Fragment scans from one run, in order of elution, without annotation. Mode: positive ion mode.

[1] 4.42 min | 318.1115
picco 134.0961: 10, picco 161.0955: 9, picco 236.0573: 4, picco 254.0688: 13, picco 272.0797: 100,
picco 273.0829: 7, picco 277.0856: 6, picco 287.0539: 3, picco 290.0901: 26, picco 295.0955: 22

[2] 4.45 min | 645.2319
picco 278.9815: 2, picco 334.9948: 3, picco 336.0028: 17, picco 345.0153: 6, picco 350.0546: 3,
picco 374.0547: 4, picco 392.0651: 96, picco 393.0679: 11, picco 448.1276: 100, picco 449.1306: 14

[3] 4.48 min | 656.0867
picco 279.0136: 10, picco 287.0542: 22, picco 288.0619: 57, picco 289.0693: 37, picco 304.9887: 4,
picco 318.0181: 100, picco 319.0244: 25, picco 332.9874: 6, picco 350.9979: 33, picco 352.0026: 5

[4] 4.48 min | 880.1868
picco 336.0028: 15, picco 345.0156: 6, picco 374.0547: 5, picco 392.0650: 100, picco 393.0679: 10,
picco 448.1274: 85, picco 449.1305: 11, picco 508.0002: 7, picco 564.0626: 7, picco 683.0830: 12

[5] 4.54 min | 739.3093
picco 251.0356: 20, picco 267.0305: 34, picco 293.0825: 100, picco 362.1166: 39, picco 375.0874: 31,
picco 393.0981: 31, picco 401.1393: 29, picco 419.1478: 70, picco 542.2311: 20, picco 739.3112: 52

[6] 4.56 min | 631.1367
picco 294.0491: 24, picco 325.0126: 14, picco 378.0494: 45, picco 392.0655: 31, picco 434.1119: 51,
picco 448.1273: 25, picco 475.1138: 17, picco 581.1027: 15, picco 613.1404: 100, picco 614.1431: 16

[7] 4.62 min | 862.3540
picco 336.0030: 13, picco 345.0156: 6, picco 374.0549: 4, picco 390.0701: 10, picco 392.0652: 100,
picco 393.0681: 12, picco 439.2299: 3, picco 446.1320: 9, picco 448.1275: 100, picco 449.1310: 14

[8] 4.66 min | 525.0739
picco 282.0752: 8, picco 296.0907: 7, picco 346.9833: 6, picco 363.9863: 17, picco 364.9931: 6,
picco 412.9928: 9, picco 467.9982: 6, picco 469.0074: 68, picco 470.0105: 9, picco 525.0701: 100

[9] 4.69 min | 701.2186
picco 163.0361: 9, picco 201.0882: 2, picco 243.1350: 19, picco 244.1384: 2, picco 308.9995: 10,
picco 327.0096: 2, picco 341.0257: 11, picco 341.1353: 5, picco 383.1817: 100, picco 384.1851: 12

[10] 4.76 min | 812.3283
picco 336.0031: 16, picco 350.0547: 22, picco 392.0652: 100, picco 393.0683: 14, picco 419.1273: 13,
picco 448.1275: 76, picco 449.1304: 12, picco 517.1490: 22, picco 573.2110: 57, picco 574.2140: 12

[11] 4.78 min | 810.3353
picco 276.0798: 27, picco 294.0903: 24, picco 307.0127: 27, picco 390.0702: 25, picco 391.0700: 47,
picco 392.0692: 31, picco 398.1161: 28, picco 416.1266: 77, picco 473.1844: 58, picco 613.2308: 100

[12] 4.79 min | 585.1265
picco 388.0959: 22, picco 419.1744: 100, picco 431.1374: 24, picco 448.0825: 95, picco 451.0335: 30,
picco 463.1061: 76, picco 481.1167: 31, picco 507.0954: 28, picco 525.1070: 72, picco 585.1237: 23

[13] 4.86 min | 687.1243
picco 255.0645: 9, picco 259.0414: 11, picco 283.0589: 10, picco 507.1309: 10, picco 525.0862: 20,
picco 539.1014: 9, picco 540.1095: 25, picco 568.1038: 100, picco 569.1069: 22, picco 586.1141: 16

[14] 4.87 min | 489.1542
picco 278.9814: 4, picco 334.9946: 4, picco 336.0027: 21, picco 345.0153: 11, picco 350.0542: 4,
picco 374.0545: 6, picco 392.0648: 100, picco 393.0677: 12, picco 448.1273: 65, picco 449.1304: 9

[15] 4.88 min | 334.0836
picco 158.9735: 10, picco 167.1062: 9, picco 252.0302: 7, picco 257.0801: 22, picco 270.0416: 72,
picco 288.0520: 74, picco 293.0574: 100, picco 294.0603: 10, picco 311.0679: 22, picco 334.0840: 20

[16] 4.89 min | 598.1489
picco 243.0644: 30, picco 271.0593: 15, picco 275.0545: 8, picco 293.0647: 5, picco 298.0700: 3,
picco 505.1049: 100, picco 506.1079: 14, picco 523.1155: 74, picco 524.1185: 10, picco 563.1160: 4

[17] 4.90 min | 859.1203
picco 259.0413: 17, picco 467.0280: 41, picco 483.0221: 17, picco 513.0517: 17, picco 523.0908: 100,
picco 524.0950: 20, picco 528.0751: 13, picco 538.0782: 17, picco 539.0853: 52, picco 555.0619: 37

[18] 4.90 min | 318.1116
picco 254.0688: 11, picco 272.0797: 100, picco 273.0832: 6, picco 277.0866: 4, picco 285.0385: 53,
picco 286.0417: 25, picco 287.0176: 41, picco 290.0901: 29, picco 295.0954: 24, picco 305.0281: 11

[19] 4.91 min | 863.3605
picco 336.0026: 14, picco 392.0651: 100, picco 393.0678: 12, picco 448.1278: 88, picco 449.1317: 11,
picco 469.1527: 11, picco 576.2265: 9, picco 604.2209: 15, picco 622.2309: 13, picco 666.2578: 12

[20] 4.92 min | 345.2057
picco 95.0488: 50, picco 123.0436: 67, picco 141.0542: 47, picco 145.1007: 74, picco 147.1163: 90,
picco 159.1163: 42, picco 187.1476: 54, picco 223.9998: 55, picco 327.1945: 83, picco 345.2025: 100

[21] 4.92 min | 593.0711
picco 249.0208: 11, picco 273.0745: 13, picco 275.0356: 13, picco 288.0620: 42, picco 289.0695: 100,
picco 290.0729: 8, picco 303.0307: 8, picco 305.0101: 25, picco 306.0171: 7, picco 575.0607: 7

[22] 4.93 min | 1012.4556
picco 388.0826: 42, picco 389.0899: 38, picco 392.0649: 69, picco 438.1837: 31, picco 448.1272: 54,
picco 458.1610: 70, picco 605.2773: 20, picco 635.2874: 100, picco 636.2909: 23, picco 653.2978: 86

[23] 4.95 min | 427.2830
picco 85.0645: 44, picco 113.0594: 27, picco 123.0800: 18, picco 267.1730: 48, picco 285.1842: 27,
picco 287.1609: 19, picco 325.0895: 19, picco 391.2617: 24, picco 409.2718: 100, picco 427.2803: 88

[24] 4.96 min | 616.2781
picco 177.0849: 4, picco 207.0983: 4, picco 392.0653: 8, picco 393.0682: 10, picco 394.0699: 3,
picco 419.1742: 100, picco 420.1773: 11, picco 448.1278: 4, picco 449.1305: 8, picco 450.1328: 4

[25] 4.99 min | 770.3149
picco 322.0599: 20, picco 336.0028: 14, picco 350.0547: 64, picco 392.0651: 95, picco 393.0678: 11,
picco 419.1254: 51, picco 448.1275: 65, picco 517.1489: 57, picco 573.2109: 100, picco 574.2141: 17

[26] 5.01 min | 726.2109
picco 336.0030: 16, picco 345.0157: 6, picco 374.0545: 4, picco 392.0653: 100, picco 393.0682: 12,
picco 448.1278: 85, picco 449.1309: 14, picco 467.0282: 11, picco 523.0911: 25, picco 524.0948: 5

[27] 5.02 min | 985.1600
picco 392.0656: 49, picco 448.1276: 49, picco 623.0295: 43, picco 651.0240: 100, picco 668.0265: 38,
picco 669.0350: 53, picco 770.0460: 75, picco 788.0519: 79, picco 967.1502: 45, picco 985.1593: 70

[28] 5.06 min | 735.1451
picco 231.0468: 27, picco 259.0416: 59, picco 270.0754: 60, picco 271.0827: 35, picco 276.0680: 43,
picco 302.0471: 28, picco 427.0580: 55, picco 445.0684: 100, picco 446.0721: 17, picco 591.1142: 25

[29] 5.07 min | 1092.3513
picco 278.9813: 2, picco 334.9944: 3, picco 336.0025: 18, picco 345.0151: 7, picco 350.0541: 3,
picco 374.0544: 5, picco 392.0646: 100, picco 393.0674: 10, picco 448.1270: 92, picco 449.1299: 10

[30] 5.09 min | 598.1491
picco 219.0646: 8, picco 243.0645: 98, picco 244.0678: 8, picco 271.0594: 56, picco 400.1891: 12,
picco 505.1048: 100, picco 506.1082: 15, picco 523.1156: 92, picco 524.1188: 13, picco 563.1158: 25

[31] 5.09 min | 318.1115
picco 229.0734: 3, picco 236.0578: 3, picco 254.0689: 13, picco 272.0798: 100, picco 273.0832: 6,
picco 277.0864: 5, picco 287.0179: 10, picco 290.0903: 30, picco 295.0956: 26, picco 318.1129: 3

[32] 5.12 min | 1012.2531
picco 392.0651: 47, picco 448.1276: 38, picco 563.0853: 15, picco 681.1615: 13, picco 723.0526: 11,
picco 753.1458: 57, picco 771.1567: 17, picco 779.1253: 100, picco 780.1285: 20, picco 797.1362: 48

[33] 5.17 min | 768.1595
picco 392.0650: 9, picco 438.0889: 6, picco 448.1277: 7, picco 467.0282: 37, picco 468.0310: 5,
picco 523.0909: 100, picco 524.0941: 17, picco 565.1009: 26, picco 566.1045: 5, picco 724.1723: 3

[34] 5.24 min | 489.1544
picco 278.9815: 4, picco 334.9946: 3, picco 336.0028: 21, picco 345.0154: 10, picco 350.0545: 4,
picco 374.0547: 6, picco 392.0649: 100, picco 393.0678: 11, picco 448.1274: 70, picco 449.1305: 10

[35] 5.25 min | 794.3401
picco 307.0128: 42, picco 335.0077: 27, picco 363.0748: 13, picco 391.0700: 100, picco 392.0670: 61,
picco 432.0962: 11, picco 448.1277: 44, picco 579.2261: 69, picco 580.2288: 15, picco 597.2365: 10

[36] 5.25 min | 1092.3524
picco 278.9813: 2, picco 334.9940: 3, picco 336.0026: 19, picco 345.0152: 8, picco 350.0543: 3,
picco 374.0545: 5, picco 392.0647: 100, picco 393.0675: 9, picco 448.1271: 96, picco 449.1301: 10

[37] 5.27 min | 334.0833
picco 158.9735: 10, picco 270.0416: 70, picco 288.0520: 74, picco 289.0496: 27, picco 290.0520: 8,
picco 293.0573: 100, picco 294.0602: 9, picco 305.0797: 12, picco 311.0678: 20, picco 334.0809: 41

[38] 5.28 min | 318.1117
picco 95.0853: 5, picco 236.0577: 4, picco 254.0691: 12, picco 272.0799: 100, picco 273.0832: 6,
picco 277.0862: 6, picco 290.0904: 29, picco 295.0956: 27, picco 299.1996: 5, picco 318.1128: 5

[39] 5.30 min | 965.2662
picco 438.0889: 5, picco 448.1277: 5, picco 467.0284: 25, picco 523.0911: 100, picco 524.0941: 14,
picco 565.1011: 37, picco 566.1044: 5, picco 682.1613: 5, picco 724.1708: 8, picco 768.1606: 12

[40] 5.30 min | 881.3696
picco 336.0030: 15, picco 392.0654: 100, picco 393.0681: 12, picco 448.1278: 86, picco 449.1308: 12,
picco 549.2073: 9, picco 593.1929: 10, picco 622.2311: 79, picco 623.2341: 16, picco 684.2672: 17

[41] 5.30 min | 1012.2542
picco 392.0654: 84, picco 448.1277: 79, picco 523.0911: 30, picco 753.1463: 67, picco 771.1573: 19,
picco 779.1262: 100, picco 780.1296: 23, picco 797.1367: 80, picco 798.1393: 20, picco 815.1443: 27

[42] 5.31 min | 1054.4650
picco 388.0827: 37, picco 389.0903: 31, picco 392.0652: 93, picco 438.1838: 29, picco 448.1278: 93,
picco 458.1614: 65, picco 605.2779: 19, picco 635.2878: 100, picco 636.2913: 22, picco 653.2982: 84

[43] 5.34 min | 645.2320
picco 278.9814: 2, picco 334.9942: 2, picco 336.0028: 16, picco 345.0153: 6, picco 350.0541: 3,
picco 374.0546: 5, picco 392.0651: 100, picco 393.0680: 10, picco 448.1275: 100, picco 449.1305: 13

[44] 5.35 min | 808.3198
picco 121.1009: 9, picco 307.0129: 18, picco 335.0076: 11, picco 391.0700: 33, picco 392.0670: 40,
picco 396.1000: 25, picco 448.1277: 37, picco 593.2040: 11, picco 611.2149: 100, picco 612.2177: 24

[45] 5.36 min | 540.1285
picco 177.0541: 37, picco 198.1120: 14, picco 294.0491: 59, picco 337.0671: 77, picco 435.2863: 15,
picco 490.0931: 14, picco 496.1395: 36, picco 522.1237: 31, picco 523.0580: 13, picco 540.1311: 100

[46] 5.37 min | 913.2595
picco 336.0031: 16, picco 392.0652: 100, picco 393.0680: 13, picco 419.1736: 8, picco 448.1277: 90,
picco 449.1306: 12, picco 539.0764: 7, picco 674.1424: 14, picco 716.1533: 51, picco 717.1563: 10

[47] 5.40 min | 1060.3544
picco 336.0029: 13, picco 392.0651: 100, picco 393.0677: 10, picco 417.1337: 7, picco 448.1275: 80,
picco 449.1307: 9, picco 666.1431: 8, picco 668.1576: 7, picco 700.1528: 18, picco 1060.3519: 19

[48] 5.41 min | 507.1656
picco 186.1119: 10, picco 207.0647: 11, picco 301.0336: 10, picco 336.0028: 17, picco 392.0652: 100,
picco 393.0682: 9, picco 448.1277: 81, picco 449.1306: 12, picco 489.0791: 62, picco 490.0830: 12

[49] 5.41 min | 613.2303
picco 276.0798: 22, picco 307.0128: 79, picco 335.0075: 44, picco 363.0749: 18, picco 391.0700: 100,
picco 392.0757: 24, picco 398.1160: 41, picco 416.1266: 60, picco 473.1844: 40, picco 613.2308: 90

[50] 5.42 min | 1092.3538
picco 278.9813: 2, picco 334.9943: 3, picco 336.0026: 18, picco 345.0151: 8, picco 350.0542: 3,
picco 374.0545: 5, picco 392.0647: 100, picco 393.0675: 10, picco 448.1270: 96, picco 449.1300: 11

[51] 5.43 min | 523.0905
picco 345.0042: 5, picco 346.0117: 4, picco 362.0070: 14, picco 363.0140: 5, picco 397.0236: 4,
picco 411.0132: 8, picco 466.0204: 6, picco 467.0281: 62, picco 468.0310: 6, picco 523.0908: 100

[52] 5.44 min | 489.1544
picco 278.9815: 4, picco 334.9946: 4, picco 336.0028: 22, picco 345.0154: 10, picco 350.0544: 4,
picco 374.0546: 6, picco 392.0649: 100, picco 393.0678: 11, picco 448.1274: 73, picco 449.1305: 10

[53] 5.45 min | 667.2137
picco 163.0236: 16, picco 336.0030: 14, picco 345.0157: 5, picco 350.0548: 2, picco 374.0553: 4,
picco 392.0653: 96, picco 393.0681: 10, picco 448.1279: 100, picco 449.1310: 12, picco 667.2141: 10

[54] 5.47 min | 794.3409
picco 307.0128: 15, picco 336.0032: 15, picco 391.0699: 29, picco 392.0656: 100, picco 393.0683: 11,
picco 448.1277: 92, picco 449.1306: 14, picco 579.2260: 12, picco 597.2367: 12, picco 598.0544: 36

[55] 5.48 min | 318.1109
picco 236.0579: 4, picco 254.0690: 12, picco 272.0798: 100, picco 273.0833: 7, picco 277.0854: 6,
picco 287.0180: 8, picco 290.0903: 30, picco 295.0956: 28, picco 313.1060: 4, picco 318.1124: 5

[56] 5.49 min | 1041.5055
picco 336.0027: 13, picco 345.0152: 5, picco 374.0547: 4, picco 390.0696: 2, picco 392.0648: 98,
picco 393.0675: 8, picco 448.1271: 100, picco 449.1301: 9, picco 648.3030: 2, picco 1041.5044: 6

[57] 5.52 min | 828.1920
picco 292.9376: 21, picco 392.0657: 36, picco 448.1279: 33, picco 546.1173: 100, picco 547.1221: 24,
picco 549.1045: 20, picco 792.1678: 46, picco 810.1716: 53, picco 813.1656: 21, picco 828.1893: 57

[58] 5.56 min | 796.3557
picco 307.0129: 44, picco 335.0075: 28, picco 363.0750: 14, picco 384.1372: 15, picco 391.0701: 96,
picco 392.0730: 41, picco 448.1277: 12, picco 459.2055: 12, picco 599.2521: 100, picco 600.2555: 24

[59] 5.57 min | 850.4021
picco 334.9943: 2, picco 336.0027: 11, picco 345.0155: 4, picco 350.0548: 2, picco 374.0550: 3,
picco 392.0650: 75, picco 393.0679: 9, picco 419.0893: 1, picco 448.1275: 100, picco 449.1303: 14

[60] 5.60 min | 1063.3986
picco 336.0029: 3, picco 345.0156: 1, picco 362.1029: 2, picco 363.1115: 3, picco 392.0650: 19,
picco 393.0680: 2, picco 419.1740: 100, picco 420.1771: 11, picco 448.1272: 20, picco 449.1300: 2

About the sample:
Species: Alternaria
Instrument: Q Exactive
Preparation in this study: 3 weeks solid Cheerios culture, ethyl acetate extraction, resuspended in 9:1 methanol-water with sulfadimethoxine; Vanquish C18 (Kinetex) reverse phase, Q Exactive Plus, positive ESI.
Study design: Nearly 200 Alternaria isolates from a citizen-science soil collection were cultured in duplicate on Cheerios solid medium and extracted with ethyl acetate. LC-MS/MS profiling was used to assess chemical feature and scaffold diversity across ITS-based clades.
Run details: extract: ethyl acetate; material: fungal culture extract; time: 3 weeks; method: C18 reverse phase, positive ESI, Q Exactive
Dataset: Chemical and Genetic Fungal Diversity
